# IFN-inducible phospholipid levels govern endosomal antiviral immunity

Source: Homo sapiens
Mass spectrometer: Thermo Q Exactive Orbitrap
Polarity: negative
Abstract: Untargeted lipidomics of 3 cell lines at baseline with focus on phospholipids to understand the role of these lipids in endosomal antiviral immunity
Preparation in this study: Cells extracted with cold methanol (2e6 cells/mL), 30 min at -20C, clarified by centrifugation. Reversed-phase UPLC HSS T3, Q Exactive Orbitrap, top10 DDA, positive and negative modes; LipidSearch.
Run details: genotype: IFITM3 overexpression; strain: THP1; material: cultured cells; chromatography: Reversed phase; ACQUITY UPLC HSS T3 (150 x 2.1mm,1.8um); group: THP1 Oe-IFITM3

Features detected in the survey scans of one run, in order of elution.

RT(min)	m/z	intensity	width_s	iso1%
7.07	557.3385	2.7e4	4	28
7.07	162.9395	4.6e3	46	-
7.07	299.1604	4.5e3	15	-
7.08	601.3655	1.6e4	4	30
7.08	523.3530	5.3e3	3	-
7.08	210.9317	4.8e3	31	-
7.09	675.4355	1.2e4	7	49
7.09	645.3921	8.4e3	4	-
7.09	628.3646	7.9e3	4	-
7.10	614.3491	9.5e3	3	-
7.10	204.1144	5.8e3	41	-
7.10	535.3064	5.3e3	19	-
7.10	297.2082	4.7e3	8	-
7.10	237.9172	4.6e3	25	-
7.11	351.2226	5.0e4	5	16
7.11	363.2228	1.5e4	4	-
7.11	293.2137	6.1e3	5	-
7.11	421.2996	4.8e3	14	-
7.11	268.2374	4.8e3	23	-
7.13	661.4193	6.5e3	7	-
7.14	476.2802	6.4e4	4	28
7.14	433.2378	1.8e4	10	29
7.15	311.1366	4.7e3	36	-
7.16	321.2119	1.2e5	4	16
7.16	631.4087	6.2e3	8	-
7.16	255.2475	5.6e3	10	-
7.16	525.3415	5.4e3	7	-
7.18	157.0510	4.7e3	6	-
7.20	192.1144	5.3e3	8	-
7.20	403.1967	4.6e3	44	-
7.21	353.2172	3.8e4	8	25
7.21	252.2059	4.7e3	8	-
7.21	425.1827	4.6e3	17	-
7.22	473.2846	1.3e5	4	29
7.22	311.1518	5.4e3	27	-
7.22	383.1446	4.8e3	11	-
7.23	510.3223	1.5e4	8	22
7.23	524.3378	1.3e4	9	-
7.24	327.2554	1.4e4	5	-
7.24	566.3488	8.0e3	5	-
7.24	552.3331	6.6e3	7	-
7.24	500.2359	5.2e3	2	-
7.25	526.2962	5.1e4	5	33
7.25	196.9020	7.0e3	23	-
7.27	585.3671	1.6e4	6	56
7.27	457.3344	1.1e4	5	40
7.27	685.1897	1.1e4	4	37
7.27	525.3221	7.9e3	2	-
7.27	242.1847	4.6e3	44	-
7.28	248.5826	1.3e4	46	-
7.28	431.2278	9.2e3	16	-
7.28	272.8619	5.7e3	48	-
7.28	232.9662	5.1e3	13	-
7.28	413.1868	4.6e3	7	-
7.28	255.2229	4.6e3	8	-
7.29	599.3231	1.6e4	4	-
7.29	571.3513	1.1e4	6	-
7.29	216.1245	4.7e3	36	-
7.29	159.0662	4.7e3	43	-
7.29	193.0871	4.6e3	21	-
7.29	301.1609	4.6e3	3	-
7.30	381.2485	5.6e3	12	-
7.30	152.0712	4.7e3	13	-
7.32	471.3347	2.5e4	4	22
7.33	599.3826	7.9e3	8	-
7.33	553.1792	5.2e3	93	-
7.35	554.3488	4.3e4	5	38
7.35	187.0976	2.4e4	7	-
7.35	443.3034	1.5e4	8	-
7.36	540.3332	4.7e4	4	32
7.36	395.2490	4.1e4	4	22
7.36	502.2959	8.7e3	6	-
7.36	311.2029	8.6e3	4	-
7.36	283.1717	7.0e3	7	-
7.36	480.3116	5.0e3	3	-
7.36	394.1765	4.9e3	6	-
7.38	239.2024	1.2e5	5	20
7.38	299.2029	7.3e4	6	21
7.38	489.2798	4.7e4	4	28
7.38	433.3359	5.3e3	25	-
7.38	171.0272	4.7e3	39	-
7.40	604.3645	9.7e3	4	-
7.40	590.3484	6.1e3	4	-
7.40	289.9468	5.4e3	35	-
7.40	452.9559	5.4e3	11	-
7.40	464.2799	5.3e3	4	-
7.41	664.4227	3.7e4	5	36
7.42	173.0817	1.7e4	6	-
7.44	422.2697	1.4e4	11	-
7.45	458.3510	1.1e4	6	-
7.45	370.9523	4.9e3	46	-
7.46	444.3348	1.4e4	6	22
7.46	510.3218	6.5e3	4	-
7.46	255.2228	5.1e3	13	-
7.47	457.3192	5.4e3	5	-
7.47	268.2374	4.5e3	10	-
7.48	439.2753	2.8e4	4	-
7.48	150.0668	1.8e4	8	-
7.48	311.2243	5.3e3	35	-
7.50	457.3669	2.4e4	5	30
7.50	443.3510	2.1e4	5	28
7.52	481.3555	4.6e3	5	-
7.53	429.2876	6.6e3	5	-
7.53	523.3328	4.9e3	21	-
7.53	684.3004	4.7e3	4	-
7.54	452.2804	1.6e4	5	-
7.54	681.3266	1.2e4	3	-
7.54	255.2477	6.4e3	31	-
7.54	667.3107	6.3e3	4	-
7.54	200.1375	4.6e3	11	-
7.55	435.2982	5.3e4	4	32
7.55	511.3063	4.0e4	4	24
7.55	421.2828	3.5e4	4	21
7.55	502.2964	2.0e4	4	32
7.55	483.3020	1.9e4	3	26
7.55	236.8711	6.2e3	46	-
7.56	443.3034	1.7e4	6	37
7.56	595.1589	6.0e3	4	-
7.56	271.1926	4.7e3	13	-
7.57	299.2604	4.4e4	17	20
7.57	585.3672	3.3e4	5	33
7.57	264.1616	9.0e3	11	-
7.57	729.3862	6.0e3	4	-
7.57	473.2844	4.7e3	6	-
7.57	309.2814	4.6e3	15	-
7.58	196.9022	4.6e3	10	-
7.59	527.3282	1.2e4	3	-
7.59	390.2699	1.2e4	3	-
7.59	599.3826	9.3e3	10	-
7.59	479.2857	5.1e3	3	-
7.60	172.1058	8.7e3	23	-
7.62	571.3545	1.1e4	3	-
7.62	471.3347	1.1e4	8	40
7.62	369.3025	8.6e3	11	-
7.62	159.0661	4.6e3	14	-
7.63	557.3228	2.0e4	4	-
7.63	622.3377	1.8e4	6	31
7.63	457.3193	1.5e4	7	-
7.63	546.2835	9.4e3	8	38
7.63	530.3043	9.0e3	3	-
7.63	318.1596	7.9e3	20	-
7.63	166.0871	6.9e3	12	-
7.63	636.3524	6.3e3	3	-
7.63	158.0900	4.5e3	55	-
7.64	580.3646	5.9e4	5	33
7.64	566.3488	5.7e4	5	29
7.64	480.3111	4.5e4	5	22
7.64	608.3221	1.2e4	6	-
7.64	697.3601	9.4e3	7	-
7.64	1165.9919	4.9e3	10	-
7.64	192.8564	4.5e3	12	-
7.65	365.2381	4.5e4	4	14
7.65	327.1283	3.6e4	4	19
7.65	295.1905	1.1e4	5	-
7.65	559.4789	7.6e3	5	-
7.65	385.1733	7.2e3	15	-
7.65	506.1497	5.5e3	11	-
7.65	325.2762	5.0e3	9	-
7.65	408.1923	4.9e3	22	-
7.67	309.2061	1.4e4	6	-
7.67	301.1674	6.1e3	8	-
7.68	422.2695	1.1e4	5	-
7.68	340.2870	8.3e3	4	-
7.68	636.3906	6.7e3	5	-
7.68	461.1569	4.9e3	18	-
7.68	268.0694	4.8e3	8	-
7.68	432.1964	4.7e3	7	-
7.69	371.1572	5.8e3	10	-
7.69	333.2577	4.7e3	3	-
7.69	188.0105	4.6e3	7	-
7.70	436.3450	4.8e4	7	30
7.70	450.3609	4.1e4	7	29
7.70	422.3295	3.3e4	8	30
7.70	167.0711	5.6e3	110	-
7.72	474.3397	2.4e4	12	-
7.72	257.2132	5.4e3	49	-
7.72	383.1448	5.2e3	6	-
7.73	637.3266	6.9e3	26	-
7.74	470.3508	7.4e3	6	-
7.74	484.3664	7.1e3	6	-
7.74	327.2555	5.4e3	12	-
7.75	594.3442	6.1e3	6	-
7.75	652.3857	5.8e3	18	-
7.75	232.9661	5.1e3	22	-
7.75	209.1550	4.7e3	19	-
7.76	511.3063	3.2e4	4	34
7.76	265.2184	1.1e4	9	-
7.76	358.2403	1.0e4	4	-
7.76	216.8808	5.7e3	7	-
7.76	301.2397	4.9e3	20	-
7.76	253.1455	4.5e3	8	-
7.78	317.8913	4.6e3	8	-
7.79	475.3432	9.3e3	10	-
7.79	528.3120	8.4e3	4	-
7.79	638.3702	8.0e3	10	-
7.79	621.3408	6.3e3	3	-
7.79	158.9776	5.2e3	4	-
7.81	638.1488	1.3e4	3	-
7.81	1380.9970	5.6e3	18	-
7.82	469.3669	1.2e4	3	-
